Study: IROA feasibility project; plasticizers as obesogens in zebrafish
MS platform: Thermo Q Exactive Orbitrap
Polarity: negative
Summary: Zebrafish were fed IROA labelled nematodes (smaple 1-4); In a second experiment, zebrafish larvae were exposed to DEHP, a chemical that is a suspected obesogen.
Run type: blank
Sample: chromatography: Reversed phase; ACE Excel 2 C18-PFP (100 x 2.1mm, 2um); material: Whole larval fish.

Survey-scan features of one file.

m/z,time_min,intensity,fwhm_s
215.128,10.45,6.2e5,2
181.087,10.55,2.4e5,3
168.030,10.57,6.8e5,7
242.176,10.58,2.5e6,2
449.277,10.60,2.1e5,2
225.150,10.64,4.9e5,2
102.956,10.72,2.1e5,50
303.134,10.88,4.0e5,2
333.145,10.88,2.3e5,2
229.061,10.88,2.5e5,2
156.067,10.88,4.1e7,2
230.140,10.88,1.7e7,2
298.126,10.88,2.6e6,3
483.269,10.88,1.3e6,2
461.286,10.88,5.2e5,2
288.099,10.88,3.7e5,3
360.097,10.88,2.9e5,3
366.115,10.89,3.5e5,3
329.233,10.96,1.6e6,2
229.144,11.01,4.0e5,2
329.233,11.08,1.6e6,2
239.059,11.16,8.3e5,3
243.160,11.18,2.0e5,2
288.146,11.19,3.4e5,2
214.072,11.19,2.1e5,3
213.015,11.19,2.6e6,7
169.087,11.21,8.6e5,3
288.146,11.30,2.6e5,2
214.072,11.30,2.4e5,2
188.951,11.33,2.1e5,3
400.097,11.41,2.6e5,3
332.110,11.41,2.7e6,3
394.083,11.41,2.2e5,3
221.082,11.42,5.3e5,3
322.082,11.42,3.9e5,3
300.101,11.42,2.9e5,3
190.051,11.43,1.2e8,2
551.237,11.43,3.5e6,2
91.054,11.43,5.2e5,2
264.124,11.43,5.2e7,2
529.257,11.43,7.3e6,2
147.045,11.43,2.9e6,2
838.355,11.43,4.3e5,2
190.323,11.44,3.4e5,1
568.267,11.45,4.0e6,2
590.246,11.45,1.2e6,2
91.003,11.45,3.6e6,974
315.180,11.45,2.3e5,2
303.134,11.46,3.0e7,2
629.257,11.46,2.1e6,2
142.066,11.46,5.0e5,2
186.056,11.46,4.6e5,2
229.061,11.46,3.6e7,2
607.275,11.46,5.4e6,2
339.111,11.46,2.4e5,3
361.094,11.47,3.1e5,3
371.122,11.47,2.4e6,3
439.110,11.48,2.4e5,3
174.956,11.51,1.4e6,66
243.160,11.53,3.5e5,2
329.233,11.67,1.2e6,4
309.170,12.01,2.3e5,3
293.176,12.12,2.7e6,3
361.163,12.12,2.5e5,3
309.170,12.18,6.4e5,3
207.139,12.20,2.4e5,3
412.966,12.22,4.4e5,3
368.976,12.22,3.0e5,3
265.147,12.51,7.6e5,3
309.170,12.51,2.4e5,3
420.249,12.54,2.1e6,3
410.222,12.54,6.1e5,2
374.244,12.54,4.9e5,3
191.108,12.58,3.4e5,3
239.129,12.61,6.1e5,3
311.185,12.68,5.3e5,3
293.175,12.77,5.6e6,3
361.163,12.77,5.0e5,3
315.254,12.79,3.7e5,3
313.079,12.80,7.2e5,3
214.051,12.90,5.8e5,3
315.254,12.97,1.8e6,3
295.156,12.99,2.0e5,3
293.175,13.14,6.5e5,3
277.181,13.24,1.1e6,3
194.082,13.31,7.1e5,2
277.145,13.55,9.1e5,3
165.041,13.90,9.3e5,3
221.154,13.98,8.3e5,3
106.041,14.20,2.0e5,2
233.155,14.21,7.8e5,3
239.069,14.33,5.1e5,2
299.259,14.46,5.0e5,3
299.259,14.59,4.3e5,3
239.059,14.82,1.2e6,3
165.041,14.82,3.5e5,3
240.059,14.82,2.1e5,3
854.589,15.11,2.6e5,174
250.144,15.24,4.6e5,3
804.578,15.59,4.0e5,152
